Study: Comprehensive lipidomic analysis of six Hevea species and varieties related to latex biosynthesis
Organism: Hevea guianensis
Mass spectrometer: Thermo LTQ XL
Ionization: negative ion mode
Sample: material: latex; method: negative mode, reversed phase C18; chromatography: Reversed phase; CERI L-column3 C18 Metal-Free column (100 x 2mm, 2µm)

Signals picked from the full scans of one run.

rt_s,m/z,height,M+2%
1305,892.7,4.2e3,-
1305,503.1,2.6e3,-
1309,249.1,1.6e4,-
1309,642.1,2.7e3,-
1313,501.1,1.3e4,-
1329,241.2,1.3e3,-
1331,743.6,7.0e3,-
1334,680.6,9.8e3,-
1334,916.7,9.8e3,-
1334,716.6,9.2e3,-
1334,726.6,7.4e3,-
1334,906.7,4.7e3,-
1338,915.7,2.8e3,-
1342,924.7,1.4e4,-
1342,941.7,4.9e3,-
1342,1106.1,3.3e3,-
1342,250.2,3.0e3,-
1350,790.2,1.6e4,-
1356,233.2,6.6e3,-
1364,728.6,1.7e4,-
1364,718.6,1.7e4,-
1364,745.6,1.3e4,-
1364,682.6,1.3e4,-
1368,791.2,5.2e3,-
1368,250.2,3.0e3,-
1368,1262.7,2.0e3,-
1372,1146.0,2.8e3,-
1380,883.7,1.9e4,-
1380,900.7,1.4e4,-
1380,233.2,6.7e3,-
1380,873.6,5.5e3,-
1385,917.7,5.5e3,-
1389,926.7,1.5e4,27
1389,943.7,6.7e3,-
1389,213.4,1.4e3,-
1393,501.1,1.2e4,-
1393,594.2,5.3e3,-
1403,642.1,3.2e3,-
1406,485.3,6.8e3,-
1406,250.1,2.6e3,-
1410,261.9,1.7e3,-
1419,859.7,1.9e4,-
1419,1262.7,2.1e3,-
1423,885.7,2.5e4,-
1427,875.7,8.4e3,29
1427,1055.8,4.4e3,-
1439,928.7,5.1e4,-
1439,945.7,2.4e4,-
1439,425.1,5.7e3,-
1447,486.3,2.1e3,-
1458,885.7,1.3e4,-
1458,715.2,3.4e3,-
1466,925.2,3.2e3,-
1470,1129.3,7.6e3,-
1470,1002.3,3.8e3,-
1470,883.2,3.3e3,-
1474,887.7,7.1e4,21
1474,877.7,2.4e4,-
1474,1057.8,5.4e3,-
1474,1146.0,2.7e3,-
1478,594.2,5.4e3,-
1478,517.1,3.9e3,-
1487,882.2,6.5e3,-
1493,956.7,5.4e3,-
1493,642.1,2.8e3,-
1502,1253.9,7.8e3,-
1502,1033.8,4.0e3,-
1510,1059.8,6.6e3,-
1510,638.2,2.7e3,-
1513,1262.7,2.2e3,-
1516,261.9,2.0e3,-
1523,503.1,2.8e3,-
1527,915.7,7.3e3,-
1527,502.1,4.7e3,-
1527,715.2,3.3e3,-
1531,792.1,1.6e3,-
1535,227.0,2.0e3,-
1540,1255.9,4.4e3,-
1551,485.3,8.0e3,-
1551,1061.8,3.4e3,-
1551,503.1,2.9e3,-
1554,249.1,1.7e4,-
1563,807.2,2.5e3,-
1563,235.2,1.4e3,-
1567,261.9,2.9e3,-
1567,250.1,2.4e3,-
1573,1257.9,8.4e3,24
1573,685.2,4.5e3,-
1577,713.2,2.3e4,-
1584,1078.3,2.2e3,-
1590,485.3,8.9e3,-
1594,807.2,3.4e3,-
1597,686.2,2.9e3,-
1600,219.8,2.8e3,-
1600,261.9,2.6e3,-
1600,226.9,2.2e3,-
1604,1262.7,1.8e3,-
1612,249.1,1.6e4,-
1616,1002.3,4.3e3,-
1616,642.0,2.0e3,-
1651,714.2,1.4e4,-
1654,852.2,2.1e3,-
1665,1122.3,3.9e3,-
1665,1262.7,2.2e3,-
1672,249.1,1.5e4,-
1676,1003.3,2.4e3,-
1679,425.1,3.6e3,-
1679,219.8,2.8e3,-
1679,212.1,1.3e3,-
1689,593.2,1.4e4,-
1693,485.3,1.1e4,-
1693,883.2,3.7e3,-
1693,261.9,3.5e3,-
1693,1146.0,2.9e3,-
1698,789.2,2.9e4,-
1698,250.2,2.9e3,-
1702,714.2,1.5e4,-
1702,880.4,2.3e3,-
1706,517.1,4.6e3,-
1717,944.2,3.3e3,-
1721,806.2,9.8e3,-
1725,531.0,3.3e3,-
1730,1003.3,2.5e3,-
1738,790.2,1.7e4,-
1742,715.2,4.5e3,-
1746,713.2,3.1e4,-
1746,295.0,2.0e3,-
1750,485.3,1.2e4,-
1754,249.1,1.8e4,-
1754,1078.3,4.7e3,-
1754,1106.1,3.2e3,-
1754,792.2,2.6e3,-
1758,288.8,1.6e3,-
1763,925.2,7.0e3,-
1771,486.3,5.0e3,-
1771,250.1,2.5e3,-
1775,881.2,1.7e4,-
1783,219.8,4.0e3,-
1787,503.1,2.0e3,-
1800,1001.3,1.0e4,24
1800,1064.2,2.7e3,-
1804,805.2,1.6e4,-
1804,686.2,2.3e3,-
1808,233.2,6.6e3,-
1808,226.9,5.1e3,-
1812,250.1,2.5e3,-
1816,1077.3,6.7e3,-
1816,486.3,3.9e3,-
1816,807.2,3.6e3,-
1825,944.2,2.8e3,-
1825,1093.3,2.7e3,-
1829,1146.0,2.5e3,-
1833,637.1,6.3e3,-
1833,685.2,5.7e3,-
1833,261.9,4.7e3,-
1833,425.1,4.2e3,-
1833,880.4,2.2e3,-
1841,249.1,1.4e4,-
1845,1129.3,7.3e3,-
1845,503.1,2.8e3,-
1855,789.2,2.9e4,-
1867,593.2,1.5e4,-
1867,791.2,3.1e3,-
1875,384.9,3.6e3,-
1879,233.2,6.4e3,-
1879,1262.7,2.4e3,-
1879,452.9,2.3e3,-
1881,501.1,1.2e4,-
1881,316.9,7.8e3,-
1881,306.9,3.1e3,-
1886,642.1,2.6e3,-
1892,641.1,7.0e3,-
1893,543.1,4.7e3,-
1894,425.1,3.0e3,-
1897,1146.0,2.6e3,-
1903,543.1,3.8e3,-
1903,642.0,2.1e3,-
1905,881.2,2.6e3,-
1906,637.1,2.3e3,-
1907,255.0,1.9e3,-
1908,642.1,2.9e3,-
1910,543.1,4.8e3,-
1917,249.1,1.5e4,-
1918,1262.7,2.3e3,-
1919,642.1,2.5e3,-
1920,501.1,8.8e3,-
1924,594.2,2.5e3,-
1925,250.2,3.3e3,-
1928,1262.7,2.3e3,-
1929,249.1,1.5e4,-
1929,501.1,8.0e3,-
1929,242.9,3.2e3,-
1936,543.1,6.4e3,-
1938,1146.0,2.4e3,-
1938,880.4,1.9e3,-
1938,250.2,1.9e3,-
1940,242.9,3.3e3,-
1943,249.1,1.6e4,-
1948,249.1,1.3e4,-
1950,593.2,2.8e3,-
